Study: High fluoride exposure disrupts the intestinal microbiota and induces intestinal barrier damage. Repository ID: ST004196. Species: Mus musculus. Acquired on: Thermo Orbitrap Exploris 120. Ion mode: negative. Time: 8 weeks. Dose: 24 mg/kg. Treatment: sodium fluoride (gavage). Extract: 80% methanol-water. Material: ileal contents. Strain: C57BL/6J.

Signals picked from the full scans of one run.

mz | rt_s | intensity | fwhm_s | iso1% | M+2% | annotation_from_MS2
89.0242 | 17 | 4.1e6 | 10 | - | - | C3H5O3-
89.0242 | 24 | 3.9e6 | 2 | - | - | C3H5O3-
89.0242 | 25 | 4.0e6 | 3 | - | - | C3H5O3-
262.9295 | 31 | 3.5e6 | 3 | - | - |
386.9380 | 31 | 3.5e7 | 3 | - | - |
388.9356 | 31 | 1.5e7 | 3 | 30 | 13 |
500.9184 | 31 | 1.2e7 | 3 | - | - |
502.9167 | 31 | 7.9e6 | 3 | 42 | 24 |
501.9196 | 31 | 7.3e6 | 3 | - | - |
472.9236 | 31 | 4.3e6 | 3 | - | - |
272.9582 | 32 | 9.4e7 | 3 | 30 | 28 |
387.9392 | 32 | 1.6e7 | 3 | - | - |
158.9781 | 32 | 4.0e7 | 4 | 10 | 14 |
402.9157 | 32 | 8.1e6 | 2 | 30 | 28 |
516.8960 | 32 | 4.6e6 | 2 | 47 | 49 |
288.9357 | 32 | 9.5e6 | 3 | 15 | 16 |
174.9557 | 32 | 5.5e6 | 3 | - | - |
259.0780 | 33 | 3.5e6 | 1 | 16 | 10 |
340.9453 | 33 | 1.0e7 | 1 | 31 | 24 |
454.9257 | 33 | 4.1e6 | 1 | 48 | 47 |
522.9131 | 33 | 3.3e6 | 1 | - | - |
226.9655 | 33 | 2.9e7 | 2 | 13 | 13 |
408.9327 | 33 | 1.2e7 | 1 | 31 | 29 |
476.9202 | 33 | 6.8e6 | 1 | 33 | 28 |
294.9527 | 33 | 2.3e7 | 2 | 16 | 12 |
544.9076 | 33 | 5.0e6 | 1 | 38 | 32 |
612.8947 | 33 | 3.5e6 | 1 | 39 | - |
362.9397 | 34 | 3.2e7 | 2 | 18 | 13 |
430.9273 | 34 | 1.2e7 | 2 | 20 | 12 |
498.9146 | 34 | 8.9e6 | 2 | 21 | - |
566.9021 | 34 | 7.7e6 | 2 | 23 | 15 |
634.8893 | 34 | 5.7e6 | 2 | 22 | 18 |
378.9146 | 34 | 3.8e6 | 2 | 18 | 16 |
702.8765 | 34 | 3.7e6 | 2 | 30 | 17 |
582.8769 | 34 | 3.5e6 | 2 | 21 | 21 |
316.9471 | 35 | 5.1e7 | 2 | 6 | 2 |
248.9599 | 35 | 5.0e7 | 2 | 4 | 1 |
384.9342 | 35 | 3.6e7 | 2 | 8 | - |
452.9216 | 35 | 3.1e7 | 2 | 9 | - |
520.9091 | 35 | 2.3e7 | 2 | 10 | - |
588.8964 | 35 | 1.9e7 | 2 | 11 | - |
656.8837 | 35 | 1.2e7 | 2 | 12 | - |
180.9726 | 35 | 1.2e7 | 2 | 4 | - |
724.8710 | 35 | 8.6e6 | 2 | 14 | - |
740.8448 | 35 | 8.1e6 | 1 | 15 | 11 |
808.8320 | 35 | 5.6e6 | 2 | 20 | 11 |
792.8582 | 35 | 5.0e6 | 2 | 20 | - |
222.0492 | 35 | 4.9e6 | 3 | 9 | - |
876.8192 | 35 | 3.4e6 | 1 | 20 | 11 |
112.9854 | 35 | 8.8e7 | 2 | 2 | 1 |
468.8957 | 35 | 1.4e7 | 2 | 10 | 9 |
536.8830 | 35 | 1.3e7 | 2 | 10 | 10 |
604.8704 | 35 | 1.2e7 | 2 | 11 | 10 |
400.9083 | 35 | 1.2e7 | 2 | 6 | 7 |
332.9211 | 35 | 1.1e7 | 2 | 6 | 6 |
672.8575 | 35 | 9.9e6 | 1 | 14 | 9 |
264.9338 | 35 | 5.7e6 | 2 | - | - |
552.8570 | 35 | 3.3e6 | 1 | - | - |
617.1538 | 36 | 7.6e6 | 1 | 22 | - |
199.0333 | 36 | 6.6e6 | 1 | - | - |
172.0224 | 36 | 6.1e6 | 1 | - | - |
281.0362 | 36 | 3.6e6 | 1 | - | - |
685.1413 | 36 | 3.3e6 | 1 | 25 | - |
104.0351 | 36 | 1.2e7 | 1 | 3 | - | C3H7NO3 [M-H]-
191.9944 | 36 | 9.8e6 | 1 | - | - |
213.0489 | 36 | 9.1e6 | 1 | 7 | - |
455.1010 | 36 | 7.9e6 | 1 | 17 | - |
779.2061 | 36 | 7.9e6 | 1 | 31 | 10 |
503.1606 | 36 | 4.7e6 | 2 | 22 | - |
251.0315 | 36 | 3.4e6 | 1 | - | - |
154.0619 | 36 | 3.4e6 | 4 | 8 | - |
145.0615 | 36 | 1.6e7 | 1 | 5 | - |
131.0459 | 36 | 8.1e6 | 2 | 4 | - |
292.0579 | 36 | 5.1e6 | 1 | - | - |
550.1697 | 36 | 4.2e6 | 3 | - | - |
446.1505 | 36 | 4.2e6 | 1 | 18 | - |
858.2147 | 36 | 3.6e6 | 1 | 26 | - |
711.2186 | 36 | 2.9e7 | 2 | 29 | 9 |
387.1133 | 36 | 2.7e7 | 2 | 15 | 3 |
284.0981 | 36 | 1.8e7 | 1 | 11 | 5 |
118.0507 | 36 | 1.8e7 | 1 | 4 | - |
271.0034 | 36 | 1.6e7 | 2 | 4 | 8 |
325.1245 | 36 | 1.4e7 | 1 | 12 | - |
286.1137 | 36 | 7.1e6 | 1 | - | - |
487.1770 | 36 | 6.4e6 | 1 | 16 | - |
311.1089 | 36 | 6.2e6 | 1 | 10 | 16 |
341.1079 | 36 | 5.7e6 | 2 | 13 | - |
352.1207 | 36 | 5.3e6 | 1 | - | - |
460.1661 | 36 | 4.8e6 | 1 | 14 | - |
293.0417 | 36 | 4.8e6 | 1 | - | - |
124.0071 | 37 | 1.1e8 | 2 | 2 | 4 |
298.1136 | 37 | 3.2e7 | 1 | 12 | 2 |
790.2276 | 37 | 3.1e7 | 3 | 31 | 13 |
304.0700 | 37 | 2.5e7 | 2 | 9 | 5 |
181.0714 | 37 | 2.4e7 | 2 | 7 | 2 |
306.0856 | 37 | 2.3e7 | 1 | 9 | 5 |
132.0299 | 37 | 1.5e7 | 2 | 5 | - | C4H7NO4 [M-H]-
300.1293 | 37 | 1.5e7 | 1 | 10 | 7 |
227.0768 | 37 | 5.7e6 | 2 | 8 | - |
299.1024 | 37 | 5.3e6 | 2 | 11 | - |
327.1401 | 37 | 4.0e6 | 1 | - | - |
812.2653 | 37 | 3.7e6 | 1 | 39 | - |
466.1225 | 37 | 5.0e7 | 3 | 17 | 4 |
146.0455 | 37 | 3.9e7 | 2 | 5 | - | C5H9NO4 [M-H]-
225.0611 | 37 | 2.3e7 | 3 | 8 | - |
179.0557 | 37 | 2.3e7 | 6 | 7 | - |
249.0215 | 37 | 2.2e7 | 3 | 4 | 9 |
549.1661 | 37 | 2.1e7 | 3 | - | - |
480.1382 | 37 | 1.6e7 | 2 | 20 | 4 |
488.1610 | 37 | 1.1e7 | 2 | 21 | - |
401.1289 | 37 | 1.1e7 | 2 | 17 | - |
650.2127 | 37 | 5.1e6 | 3 | 25 | - |
915.2422 | 37 | 4.9e6 | 2 | 37 | 21 |
326.1085 | 37 | 4.8e6 | 1 | - | - |
468.1395 | 37 | 4.4e6 | 2 | 16 | - |
474.1456 | 37 | 3.8e6 | 2 | 20 | - |
502.1765 | 37 | 3.7e6 | 2 | - | - |
174.0880 | 37 | 7.6e6 | 3 | 9 | - |
591.1371 | 37 | 6.4e6 | 3 | 20 | 8 |
286.0595 | 37 | 4.1e6 | 3 | - | - |
753.1895 | 38 | 8.5e6 | 3 | 23 | 16 |
379.1000 | 38 | 6.1e6 | 3 | 14 | 32 |
215.0323 | 38 | 3.8e8 | 3 | 7 | 34 |
217.0478 | 38 | 1.3e8 | 2 | 7 | 32 |
195.0506 | 38 | 8.1e7 | 3 | 6 | 1 | C6H12O7 [M-H]-
628.1751 | 38 | 4.8e7 | 3 | 25 | 8 |
391.1001 | 38 | 3.5e7 | 3 | 14 | 33 |
239.0767 | 38 | 4.9e6 | 4 | - | - |
377.0845 | 38 | 7.8e7 | 4 | 15 | 31 |
165.0401 | 38 | 6.5e6 | 3 | 8 | - | C5H9O6-
229.0479 | 38 | 4.7e6 | 4 | - | - |
881.2528 | 38 | 3.7e6 | 3 | 33 | 44 |
289.0689 | 39 | 2.4e7 | 3 | 10 | 30 |
193.0349 | 39 | 4.7e6 | 3 | 9 | - |
451.1213 | 39 | 3.8e6 | 4 | - | - |
199.9688 | 39 | 7.3e7 | 6 | 3 | 9 | C3H7NO5S2 [M-H]-
308.0980 | 39 | 2.3e7 | 3 | 12 | - | C11H18NO9-
267.0716 | 39 | 2.1e7 | 3 | 10 | - | C9H15O9-
160.8416 | 39 | 5.8e6 | 8 | - | - |
162.8387 | 39 | 5.2e6 | 8 | - | - |
433.1122 | 39 | 4.5e6 | 3 | 19 | - |
256.0588 | 39 | 2.4e7 | 3 | 9 | 37 | C8H15ClNO6-
347.0740 | 39 | 8.8e6 | 3 | 12 | 31 |
539.1372 | 40 | 8.6e7 | 4 | 20 | 33 |
701.1898 | 40 | 3.7e7 | 4 | 27 | 36 |
185.0218 | 40 | 5.7e6 | 3 | - | - |
191.0557 | 40 | 4.3e6 | 3 | - | - | C7H11O6-
262.0562 | 40 | 2.5e7 | 3 | 10 | 2 | C9H12NO8-
236.0771 | 40 | 8.8e6 | 3 | 11 | - | C8H14NO7-
387.0705 | 40 | 4.6e6 | 3 | - | - |
704.1369 | 40 | 4.5e6 | 3 | 26 | 13 |
766.2240 | 40 | 4.5e6 | 2 | 31 | 12 |
177.0401 | 40 | 3.3e6 | 3 | - | - | 2-keto-3-deoxy-d-gluconic acid, C6H10O6 [M-H]-
509.1269 | 40 | 3.3e6 | 3 | 23 | 37 |
197.8075 | 40 | 6.7e7 | 3 | - | - |
195.8105 | 40 | 5.4e7 | 3 | - | - |
199.8046 | 40 | 3.3e7 | 3 | - | - |
201.8016 | 40 | 6.8e6 | 3 | - | - |
207.0506 | 40 | 3.9e6 | 7 | 11 | - | C7H11O7-
105.0191 | 41 | 4.5e6 | 2 | - | - | C3H5O4-
863.2418 | 41 | 4.1e6 | 5 | 36 | 42 |
193.8151 | 41 | 3.4e6 | 3 | - | - |
209.0662 | 41 | 1.3e7 | 3 | 7 | - | C7H13O7-
146.0456 | 42 | 2.0e7 | 2 | 5 | - |
167.0207 | 42 | 1.6e7 | 1 | 6 | - |
243.0617 | 42 | 7.9e6 | 2 | 15 | - |
281.0872 | 42 | 7.2e6 | 2 | 12 | - | C10H17O9-
203.0669 | 42 | 7.0e6 | 2 | 9 | - | C7H11N2O5-
149.0452 | 42 | 6.1e6 | 2 | - | - |
271.0057 | 42 | 3.8e6 | 2 | - | - | C6H11N2O6S2-
133.0140 | 42 | 2.0e7 | 2 | 3 | - | C4H5O5-
251.0768 | 42 | 5.1e6 | 2 | 13 | - | C9H15O8-
279.0383 | 42 | 4.1e6 | 2 | - | - |
89.0242 | 46 | 4.8e7 | 1 | - | - | C3H5O3-
124.0071 | 46 | 1.1e7 | 1 | - | - |
124.0071 | 47 | 1.1e7 | 4 | - | - |
90.0275 | 47 | 4.7e6 | 1 | - | - |
89.0242 | 48 | 1.5e8 | 3 | 3 | 1 | C3H5O3-
269.0872 | 48 | 2.0e7 | 5 | 10 | 2 | C9H17O9-
201.0376 | 48 | 4.6e6 | 4 | 7 | - |
431.1397 | 48 | 4.8e6 | 5 | 19 | 4 | C15H27O14-
593.1924 | 48 | 4.7e6 | 4 | - | - | C21H37O19-
91.0035 | 51 | 4.0e6 | 16 | - | - |
87.0086 | 53 | 3.7e6 | 15 | - | - | C3H3O3-
89.0243 | 54 | 3.3e7 | 2 | - | - | C3H5O3-
103.0035 | 55 | 1.6e7 | 4 | 3 | - |
549.1661 | 56 | 1.5e7 | 12 | 21 | 6 |
711.2188 | 57 | 8.5e6 | 2 | 26 | 9 |
243.0617 | 57 | 6.1e6 | 2 | 9 | - |
271.0058 | 57 | 5.3e6 | 2 | 7 | 6 | C6H11N2O6S2-
241.9793 | 57 | 3.6e6 | 3 | 7 | 12 | C5H8NO6S2-
89.0241 | 57 | 7.2e8 | 1 | 3 | 1 |
167.0207 | 57 | 2.7e7 | 2 | 7 | 1 | C5H3N4O3-
191.0193 | 57 | 1.4e7 | 1 | 7 | - | Citric acid, C6H8O7 [M-H]-
335.0486 | 57 | 8.6e6 | 1 | 10 | - | C10H7N8O6-
111.0198 | 57 | 4.0e6 | 2 | - | - |
251.0767 | 57 | 1.9e7 | 2 | 10 | 2 | C9H15O8-
151.0258 | 57 | 1.0e7 | 2 | 5 | - |
290.0875 | 57 | 8.9e6 | 2 | 12 | - | C11H16NO8-
206.0488 | 57 | 7.6e6 | 2 | - | - |
350.1082 | 57 | 6.0e6 | 2 | 13 | - | C13H20NO10-
187.0415 | 57 | 4.0e6 | 2 | 8 | 22 |
247.0930 | 57 | 3.6e6 | 2 | 13 | - | C9H15N2O6-
333.0932 | 58 | 5.3e6 | 2 | 14 | - | C12H17N2O9-
89.0242 | 58 | 6.3e8 | 2 | 4 | 1 |
128.0350 | 58 | 4.3e7 | 2 | 5 | 1 | C5H6NO3-
160.0612 | 58 | 9.2e6 | 2 | 8 | - |
188.0561 | 60 | 4.8e6 | 3 | 7 | - | C7H10NO5-
245.0774 | 60 | 7.3e6 | 3 | 10 | 3 |
89.0242 | 60 | 9.1e7 | 4 | - | - |
180.0662 | 61 | 2.2e7 | 2 | 11 | - |
383.1214 | 61 | 3.5e6 | 2 | 20 | - | C18H20N2NaO6-
295.1028 | 62 | 4.5e6 | 3 | 12 | - | C11H19O9-
91.0035 | 62 | 3.7e6 | 4 | - | - |
89.0242 | 64 | 5.8e7 | 5 | - | - | C3H5O3-
317.0984 | 64 | 4.0e6 | 2 | 13 | - |
273.0723 | 64 | 1.1e7 | 2 | 11 | 2 |
227.0669 | 64 | 5.1e6 | 2 | 10 | - | C9H11N2O5-
263.0435 | 64 | 9.3e6 | 2 | 9 | 33 |
345.0929 | 64 | 3.3e6 | 2 | 14 | - |
117.0191 | 65 | 5.0e7 | 2 | 4 | 1 | C4H5O4-
323.0977 | 65 | 3.7e6 | 2 | 13 | - | C12H19O10-
142.0507 | 65 | 5.8e6 | 3 | 6 | - | C6H8NO3-
173.0928 | 65 | 4.1e6 | 2 | 10 | - | C7H13N2O3-
217.1189 | 65 | 4.1e6 | 2 | 9 | - |
266.0889 | 65 | 9.5e6 | 2 | 10 | - | C10H12N5O4-
130.0507 | 66 | 3.2e7 | 3 | 5 | - |
251.0780 | 67 | 1.5e7 | 3 | 10 | 1 | C10H11N4O4-
259.1294 | 67 | 6.9e6 | 5 | 11 | - | C11H19N2O5-
276.0170 | 68 | 7.4e6 | 4 | 10 | - |
182.0455 | 69 | 6.4e6 | 3 | 9 | - |
303.0495 | 69 | 4.3e6 | 3 | 11 | 30 | C10H12ClN4O5-
267.0729 | 70 | 1.7e7 | 3 | 11 | 1 | C10H11N4O5-
265.0924 | 70 | 4.4e6 | 3 | 8 | - |
89.0242 | 71 | 3.7e7 | 3 | - | - | C3H5O3-
89.0242 | 77 | 2.4e7 | 4 | - | - | C3H5O3-
295.1028 | 80 | 4.2e6 | 5 | 13 | 2 | C11H19O9-
89.0242 | 87 | 1.8e7 | 3 | - | - | C3H5O3-
89.0242 | 91 | 1.7e7 | 3 | - | - | C3H5O3-
245.1137 | 93 | 6.4e6 | 5 | 11 | - | C10H17N2O5-
89.0242 | 93 | 1.7e7 | 2 | - | - | C3H5O3-
89.0242 | 96 | 1.6e7 | 5 | - | - | C3H5O3-
287.0878 | 98 | 8.2e6 | 7 | 12 | 2 | C11H15N2O7-
277.0857 | 98 | 5.1e6 | 6 | 11 | 4 | gamma-Glutamylmethionine, C10H18N2O5S [M-H]-
89.0242 | 105 | 1.5e7 | 9 | - | - | C3H5O3-
164.0713 | 107 | 4.7e6 | 5 | 10 | - | C9H11NO2 [M-H]-
429.0744 | 108 | 7.8e6 | 6 | 23 | 7 |
310.0012 | 108 | 4.9e6 | 10 | 13 | - |
217.1189 | 109 | 4.0e6 | 4 | 9 | - |
89.0242 | 115 | 1.3e7 | 7 | - | - | C3H5O3-
309.1085 | 118 | 4.7e6 | 7 | 15 | - | Glutamyltyrosine, C14H18N2O6 [M-H]-
89.0242 | 122 | 1.3e7 | 3 | - | - | C3H5O3-
89.0243 | 125 | 1.2e7 | 1 | - | - |
89.0242 | 126 | 1.2e7 | 5 | - | - |
187.1084 | 129 | 5.8e6 | 6 | 9 | - |
89.0242 | 131 | 1.1e7 | 1 | - | - |
218.1030 | 133 | 7.0e6 | 7 | - | - | C9H17NO5 [M-H]-
187.8607 | 135 | 3.3e6 | 65 | 3 | - |
89.0242 | 138 | 1.1e7 | 7 | - | - | C3H5O3-
190.9281 | 143 | 3.3e6 | 62 | - | - |
187.1084 | 150 | 9.1e6 | 6 | 9 | - |
89.0242 | 150 | 1.0e7 | 1 | - | - | C3H5O3-
89.0242 | 153 | 1.0e7 | 1 | - | - | C3H5O3-
89.0242 | 155 | 1.0e7 | 2 | - | - | C3H5O3-
89.0242 | 158 | 1.0e7 | 3 | - | - | C3H5O3-
206.0455 | 159 | 3.3e6 | 8 | - | - |
89.0242 | 161 | 1.0e7 | 4 | - | - | C3H5O3-
89.0242 | 165 | 9.9e6 | 1 | - | - | C3H5O3-
89.0242 | 166 | 1.0e7 | 8 | - | - | C3H5O3-
245.1138 | 172 | 3.8e6 | 4 | 11 | 2 | C10H17N2O5-
89.0243 | 181 | 9.0e6 | 2 | - | - | C3H5O3-
229.1553 | 184 | 3.5e6 | 2 | 12 | - | C11H21N2O3-
259.1294 | 185 | 1.7e7 | 2 | 11 | 2 | C11H19N2O5-
221.0928 | 185 | 7.3e6 | 2 | 11 | - | C11H13N2O3-
203.0822 | 186 | 4.4e7 | 2 | 13 | 1 |
407.1714 | 186 | 2.4e7 | 2 | 24 | 4 | C22H23N4O4-
89.0242 | 186 | 9.6e6 | 22 | - | - | C3H5O3-
323.1340 | 186 | 2.4e7 | 2 | 15 | 3 | C13H23O9-
198.0324 | 188 | 1.2e7 | 2 | 10 | 32 | C9H9ClNO2-
181.0503 | 188 | 8.4e6 | 2 | 9 | - |
368.0978 | 189 | 1.3e7 | 2 | 18 | 3 | C16H18NO9-
259.1293 | 190 | 6.4e7 | 2 | 13 | 1 | C11H19N2O5-
519.2663 | 190 | 4.6e6 | 2 | 27 | 5 | C22H39N4O10-
279.0981 | 191 | 4.6e6 | 2 | 14 | 1 | Asp-Phe, C13H16N2O5 [M-H]-
443.1913 | 192 | 1.9e7 | 2 | 22 | 4 | C21H31O10-
190.0539 | 194 | 4.0e7 | 3 | 8 | 4 |
303.0617 | 194 | 4.9e6 | 2 | 15 | 3 | C14H11N2O6-
433.1132 | 196 | 7.4e6 | 2 | 22 | 4 | C21H21O10-
563.1610 | 197 | 7.9e6 | 2 | 26 | 6 | C23H31O16-
293.1136 | 197 | 6.0e7 | 2 | 16 | 2 |
587.2347 | 197 | 4.7e6 | 2 | 31 | 7 | C28H35N4O10-
323.1341 | 198 | 1.2e7 | 2 | 15 | 2 | C13H23O9-
293.1227 | 198 | 9.6e6 | 2 | 16 | 2 |
252.0873 | 199 | 4.9e6 | 2 | 14 | 1 | N-Lactoyl-tyrosine (N-Lac-Tyr), C12H15NO5 [M-H]-
431.1187 | 200 | 3.4e6 | 2 | 20 | - | Licoagroside B, C18H24O12 [M-H]-
307.0850 | 201 | 1.1e7 | 3 | 14 | 4 | C12H19O7S-
242.0221 | 201 | 4.5e6 | 2 | 12 | 33 | C10H9ClNO4-
206.0454 | 202 | 8.1e7 | 2 | 12 | 1 |
269.0410 | 202 | 3.3e6 | 2 | 12 | - | C10H9N2O7-
425.1016 | 203 | 4.7e6 | 3 | 19 | 3 | C18H21N2O8S-
387.1651 | 205 | 6.5e6 | 2 | 21 | - | C18H27O9-
565.2494 | 205 | 4.7e6 | 2 | 30 | 7 | C25H41O14-
273.0069 | 206 | 2.4e7 | 4 | 12 | 4 | C10H9O7S-
129.0555 | 206 | 5.7e6 | 5 | 6 | - |
421.1356 | 206 | 3.7e6 | 2 | 18 | 15 | C18H21N4O8-
332.1246 | 206 | 5.7e6 | 2 | 17 | 3 |
377.1378 | 206 | 3.8e6 | 2 | 16 | - |
305.0694 | 207 | 3.0e7 | 3 | 14 | 4 | C12H17O7S-
563.1395 | 207 | 2.0e7 | 3 | 28 | 7 | Isoschaftoside, C26H28O14 [M-H]-
351.0680 | 208 | 7.9e6 | 2 | 15 | 9 | C12H19N2O6S2-
563.2335 | 208 | 4.2e6 | 2 | 30 | 7 |
307.0850 | 208 | 5.3e6 | 3 | 13 | 5 |
212.0019 | 210 | 1.0e7 | 5 | 9 | 5 | C8H6NO4S-
415.1600 | 210 | 8.3e6 | 2 | 21 | 4 |
285.1702 | 210 | 3.6e6 | 2 | 15 | - | C15H25O5-
227.1285 | 211 | 4.8e6 | 3 | 13 | - | C12H19O4-
495.1179 | 212 | 7.5e7 | 2 | 24 | 5 |
348.0861 | 212 | 1.0e7 | 2 | 12 | 3 |
461.1078 | 212 | 2.6e7 | 2 | 23 | 5 |
366.1186 | 214 | 5.9e6 | 2 | 17 | 3 | C17H20NO8-
436.2234 | 215 | 8.0e6 | 2 | 27 | 4 |
371.0975 | 215 | 5.6e6 | 2 | 18 | 3 | 6-(3-benzoyloxy-2-hydroxypropoxy)-3,4,5-trihydroxyoxane-2-carboxylic acid, C16H20O10 [M-H]-
129.0555 | 215 | 8.8e6 | 4 | 6 | - |
438.0968 | 216 | 9.2e6 | 3 | 19 | 3 |
291.0651 | 216 | 5.6e6 | 3 | 11 | 10 | C10H15N2O6S-
307.1392 | 216 | 5.6e6 | 3 | 14 | 2 |
243.1233 | 216 | 4.5e6 | 2 | 13 | - |
565.1192 | 217 | 3.6e6 | 3 | 27 | 7 | C25H25O15-
131.0711 | 218 | 5.1e6 | 1 | - | - |
190.0505 | 218 | 1.4e7 | 2 | 11 | - |
89.0242 | 218 | 8.9e6 | 6 | - | - | C3H5O3-
656.2956 | 219 | 3.7e7 | 2 | 68 | - |
679.2987 | 219 | 6.7e6 | 2 | 70 | - |
225.1128 | 219 | 4.4e6 | 2 | 14 | - | C12H17O4-
671.3014 | 220 | 6.3e6 | 2 | 69 | - |
648.2988 | 220 | 5.0e6 | 2 | 65 | - |
131.0711 | 220 | 1.0e7 | 2 | 6 | - |
253.1076 | 221 | 4.7e6 | 3 | 15 | - | C13H17O5-
253.0501 | 222 | 2.7e7 | 2 | 16 | 1 |
457.1131 | 222 | 6.5e6 | 2 | 25 | 5 |
361.2222 | 222 | 5.1e6 | 3 | 19 | - | C18H33O7-
283.0606 | 222 | 4.5e6 | 2 | 17 | - |
349.1495 | 223 | 3.4e6 | 2 | 17 | 3 |
641.2908 | 223 | 4.4e6 | 2 | 63 | - |
173.0816 | 224 | 3.4e6 | 2 | 10 | - |
477.1028 | 224 | 4.1e7 | 2 | 24 | 5 |
575.2699 | 224 | 2.3e7 | 2 | 64 | - |
202.1081 | 224 | 8.6e6 | 2 | 9 | - | C9H16NO4-
467.0742 | 224 | 3.6e6 | 2 | 29 | 38 |
187.0067 | 225 | 5.5e6 | 4 | 7 | 5 |
677.3012 | 225 | 2.6e7 | 3 | 70 | - |
560.2648 | 225 | 6.8e6 | 2 | 69 | - |
700.3040 | 225 | 4.5e6 | 3 | 67 | - |
236.0923 | 226 | 5.3e6 | 2 | 13 | - | N-lactoyl-phenylalanine, C12H15NO4 [M-H]-
669.3041 | 226 | 3.7e6 | 3 | 68 | - |
217.1077 | 227 | 7.7e6 | 2 | 10 | - | C10H17O5-
692.3066 | 227 | 5.0e6 | 3 | 70 | - |
305.1058 | 227 | 1.4e7 | 5 | 15 | 2 | C13H21O6S-
91.0035 | 227 | 5.4e6 | 167 | - | - |
528.2626 | 228 | 4.1e6 | 3 | 29 | - |
500.2675 | 228 | 8.8e7 | 3 | 29 | 4 |
220.0611 | 228 | 3.6e6 | 2 | 13 | - | C11H10NO4-
89.0242 | 228 | 9.1e6 | 7 | - | - | C3H5O3-
349.0014 | 229 | 4.7e6 | 10 | 17 | - | C15H9O8S-
560.2648 | 229 | 4.4e6 | 2 | 59 | - |
165.0553 | 230 | 8.7e6 | 2 | 10 | - |
530.2781 | 230 | 2.6e7 | 5 | 29 | 5 |
236.0923 | 230 | 1.8e7 | 2 | 13 | 1 | N-lactoyl-phenylalanine, C12H15NO4 [M-H]-
596.2750 | 231 | 1.9e7 | 2 | 63 | - |
512.2678 | 231 | 7.1e6 | 3 | 29 | - |
607.1293 | 231 | 4.2e6 | 3 | 28 | 9 | C27H27O16-
333.0065 | 232 | 1.3e8 | 4 | 17 | 3 | C15H9O7S-
581.2699 | 232 | 5.3e6 | 2 | 63 | - |
253.0501 | 232 | 4.0e6 | 4 | 16 | - |
91.0035 | 232 | 5.2e6 | 10 | - | - |
851.1116 | 233 | 4.9e6 | 2 | 42 | 19 |
269.0449 | 233 | 7.0e7 | 3 | 16 | 2 |
473.1080 | 233 | 1.5e7 | 2 | 24 | 5 | C23H21O11-
204.0662 | 233 | 4.8e6 | 2 | 13 | - |
519.1137 | 233 | 4.8e6 | 3 | 29 | 7 | C24H23O13-
517.0979 | 233 | 4.2e6 | 2 | 29 | - |
363.0169 | 233 | 2.2e7 | 5 | 17 | 4 | C16H11O8S-
89.0242 | 233 | 8.9e6 | 3 | - | - | C3H5O3-
373.1858 | 233 | 4.4e6 | 2 | 22 | - |
580.4321 | 233 | 5.9e6 | 3 | 40 | 9 |
528.2627 | 234 | 5.6e6 | 4 | - | - |
335.0226 | 234 | 4.0e6 | 5 | - | - |
469.2655 | 234 | 4.9e6 | 2 | 23 | 4 | C22H37N4O7-
498.2522 | 235 | 4.5e6 | 3 | 30 | - |
698.3067 | 235 | 5.4e6 | 2 | 74 | - |
533.3587 | 236 | 4.6e6 | 2 | 33 | - | C30H49N2O6-
243.1233 | 236 | 7.0e6 | 2 | 13 | - |
467.2126 | 237 | 6.2e6 | 2 | 25 | 5 |
561.3649 | 238 | 3.9e6 | 2 | 31 | 6 | C30H49N4O6-
187.0972 | 238 | 2.6e7 | 2 | 9 | 1 | C9H15O4-
273.1702 | 238 | 3.4e6 | 5 | 16 | - |
204.0662 | 238 | 3.3e6 | 2 | 13 | - | C11H10NO3-
436.2366 | 239 | 4.3e6 | 4 | 24 | 3 |
89.0242 | 240 | 8.7e6 | 12 | - | - | C3H5O3-
510.2523 | 241 | 4.4e6 | 4 | 34 | - |
